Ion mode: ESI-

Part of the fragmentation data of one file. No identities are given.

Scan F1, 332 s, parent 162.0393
61.9887	40
77.0142	17
107.0357	60
117.9245	20
119.0347	100
134.0450	60

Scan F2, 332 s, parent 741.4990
278.2128	9
279.2223	9
279.2340	14
281.2563	100
283.2669	19
339.0099	4
419.8551	9
459.2194	5
508.3503	4
631.4848	84
634.3827	4
659.5115	40
659.5439	19
679.4992	24

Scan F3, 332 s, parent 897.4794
214.9690	2
407.2316	8
853.5846	2
877.4706	5
897.4823	100

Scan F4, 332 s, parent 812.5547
301.7225	5
413.2094	11
474.2376	5
718.7419	5
725.5056	100

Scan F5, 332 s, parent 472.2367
279.2302	100
472.2321	3

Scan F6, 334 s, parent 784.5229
152.9907	4
279.2327	3
281.2432	7
415.2168	7
417.2376	10
419.2433	6
435.2506	3
697.4771	100

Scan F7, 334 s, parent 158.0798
59.0130	20
60.0185	40
61.9831	20
61.9887	100
107.0211	20
107.0283	20

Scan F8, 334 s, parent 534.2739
136.9672	21
180.0557	21
239.0921	21
255.2382	100
315.1823	21
337.3126	50
428.1381	21
452.2710	50
476.2690	24
516.2610	21

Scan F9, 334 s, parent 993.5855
277.2082	5
474.2555	100
476.2742	35
498.2491	2
500.2774	8
990.4531	2
993.5906	26

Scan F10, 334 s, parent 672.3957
153.0550	22
153.0654	100
192.9987	10
279.2234	22
476.2686	22
480.2942	11
504.2806	11
504.3090	94

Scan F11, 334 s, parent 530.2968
61.9866	56
185.0138	10
236.0314	11
253.2082	11
253.2127	23
255.2305	97
277.2087	23
435.2364	10
480.3069	100
484.4453	10

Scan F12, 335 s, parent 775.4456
136.9520	1
152.9923	1
259.2421	1
301.2180	1
404.1221	1
415.2080	1
437.1667	1
437.2049	3
439.2108	2
452.2823	1
624.3500	1
674.4743	1
717.4108	2
717.4484	13
758.5120	3
775.4448	100

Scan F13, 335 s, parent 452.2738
255.2322	100

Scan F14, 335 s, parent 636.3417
59.0088	9
117.0518	4
141.0145	100
478.3012	2
480.3039	6

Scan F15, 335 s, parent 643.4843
311.1758	5
415.2285	5
450.2621	11
495.3165	5
626.3432	5
643.4851	100

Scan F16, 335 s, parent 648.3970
128.9802	4
141.0158	10
153.0652	100
241.2236	4
433.2358	4
480.2876	10
480.3060	25
585.2756	4

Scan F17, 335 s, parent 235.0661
44.9976	100
59.0098	16
59.0120	47
80.9630	16
121.0377	16
126.0605	14
135.0509	16
178.1063	16
220.1419	16

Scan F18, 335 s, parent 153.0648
41.9954	49
41.9990	49
59.0129	100
65.9949	49
78.0444	49

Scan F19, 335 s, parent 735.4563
277.2219	100
279.2322	62
279.2533	25
282.2600	25
473.2278	12

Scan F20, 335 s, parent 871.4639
152.9907	5
407.2135	7
480.3123	1
825.5136	1
855.5022	4
871.4736	100

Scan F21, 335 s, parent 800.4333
413.2062	24
685.5008	21
699.4972	100
713.4027	24
713.5114	74

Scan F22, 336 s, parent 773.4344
136.9569	2
301.2204	1
413.1920	1
413.2005	1
433.8346	1
437.1959	7
672.4714	3
686.4783	4
710.4528	1
715.4202	4
753.4659	2
773.4299	100

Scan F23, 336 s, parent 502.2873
277.2153	100
305.2271	3
502.2880	3

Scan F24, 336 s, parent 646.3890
129.0186	6
153.0618	100
178.0518	6
458.2576	6
478.2883	21
629.2924	6

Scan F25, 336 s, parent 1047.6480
466.2875	11
478.2790	26
480.3062	66
526.2957	11
552.3236	100
554.3401	88
857.4855	13
1047.6414	26

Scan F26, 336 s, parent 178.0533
56.0127	4
62.9568	3
77.0363	100
79.9548	11
132.0545	7
134.0613	7

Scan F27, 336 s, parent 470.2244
130.1321	2
171.1120	3
262.1331	2
277.2181	100

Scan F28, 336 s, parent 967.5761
450.2532	45
474.2533	100
775.5317	4
867.5446	17
967.5794	52

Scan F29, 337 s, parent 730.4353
146.9603	2
254.1534	2
277.2133	63
279.2259	11
364.8959	2
431.2239	2
494.5052	2
504.3030	15
578.3525	2
643.4214	7
712.5684	2
730.4387	100

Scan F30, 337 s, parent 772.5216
119.0334	3
279.2328	4
281.2433	8
381.9725	4
403.2231	12
417.2348	19
435.2360	4
449.2591	4
657.4975	64
671.4646	59
685.4830	100
715.4171	4

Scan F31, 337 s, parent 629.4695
78.9532	1
140.0065	2
253.2170	11
627.4677	1
629.4619	100

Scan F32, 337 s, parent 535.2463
152.9925	8
220.0899	8
251.0583	9
253.2170	100
255.2281	18
256.2332	18
309.0929	8
450.2352	9
450.2799	18
499.1646	8
535.2463	18

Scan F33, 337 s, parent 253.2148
45.9953	8
59.0133	100
61.9901	98
98.0576	8
119.0137	9
137.0263	8
147.0047	9
168.0208	8
209.1583	9

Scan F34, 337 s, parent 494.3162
140.0099	7
152.9944	3
196.0397	6
255.2305	3
269.2406	5
283.2613	100
297.2796	25
433.2982	5
480.2918	2

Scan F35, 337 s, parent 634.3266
59.0152	10
138.0247	4
141.0159	100
247.1034	4
295.9742	5
476.2744	5
478.2882	10
504.2740	4
560.3019	5
574.2529	15

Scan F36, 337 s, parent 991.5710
277.2102	5
474.2305	3
474.2550	100
476.2798	5
498.2485	3
991.5648	19

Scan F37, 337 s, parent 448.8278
59.0109	9
152.9941	36
219.9607	8
253.2101	100
254.2247	18
279.2068	9
280.2346	27

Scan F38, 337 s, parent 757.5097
136.9622	2
227.2076	1
256.2479	1
277.2170	5
281.2424	1
281.2518	2
301.2127	1
392.2215	1
416.2324	1
417.2320	5
419.2549	1
504.3286	1
669.4614	1
670.4491	9
697.4755	1
699.4890	2
699.5187	2
739.5086	1
755.0992	1
757.5031	100

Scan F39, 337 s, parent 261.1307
41.9973	9
57.0317	10
61.9899	10
78.9906	10
125.0951	100
129.0585	9
187.0938	10
189.0544	10
203.0530	9

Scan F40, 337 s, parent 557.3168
61.9854	100
125.0055	7
141.8516	3
152.9922	22
180.0152	14
224.0660	3
255.2185	10
255.2319	32
256.2281	52
257.2374	14
258.2398	14
273.0632	3
277.2102	10
278.2133	17
409.2283	24
410.2365	56
420.2570	10
436.2454	14
436.2601	31
474.2519	3
475.2607	14
480.3055	17
481.3114	17
482.3123	20
483.3050	83
483.3420	13
495.3152	7
507.3149	3

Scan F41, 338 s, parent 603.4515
78.9570	20
303.2209	20
437.2582	17
529.2972	40
529.3101	100
601.5583	20

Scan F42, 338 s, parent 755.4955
136.9619	50
152.9924	15
277.2107	15
279.2279	18
281.2454	25
415.2252	65
417.2346	74
419.2459	35
668.4247	31
697.4617	100
753.0964	15

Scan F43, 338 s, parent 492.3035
140.0217	9
153.0049	9
196.0417	9
253.2061	4
253.2262	13
279.2307	4
282.2585	13
295.2751	100
472.7390	4

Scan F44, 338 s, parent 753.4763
136.9602	4
277.2058	1
279.2254	1
281.2358	1
413.2005	2
415.2164	4
417.2315	2
426.2874	1
435.2414	1
695.4658	7
735.4476	1
753.4697	100

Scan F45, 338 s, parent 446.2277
192.0075	4
253.2143	100

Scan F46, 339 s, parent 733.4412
277.2149	45
278.2202	2
279.2204	2
283.2579	3
413.2000	2
455.1984	2
508.3203	6
646.4409	2
731.1230	2
733.4427	100

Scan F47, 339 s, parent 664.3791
59.0109	19
113.0206	8
141.0128	100
306.7469	8
424.1389	8
450.2685	8
474.2537	8
504.2877	9
504.2908	28
506.3440	9
517.2465	19
590.2670	9

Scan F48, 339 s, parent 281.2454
59.0110	100
61.9878	100
124.0134	43
237.9927	43

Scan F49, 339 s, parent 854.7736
241.0063	100
277.2159	100
413.2101	100
576.2428	67
852.8061	67

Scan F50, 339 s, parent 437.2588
144.0258	21
152.9959	100
365.0831	21
437.2607	24

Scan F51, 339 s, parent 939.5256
857.5134	100
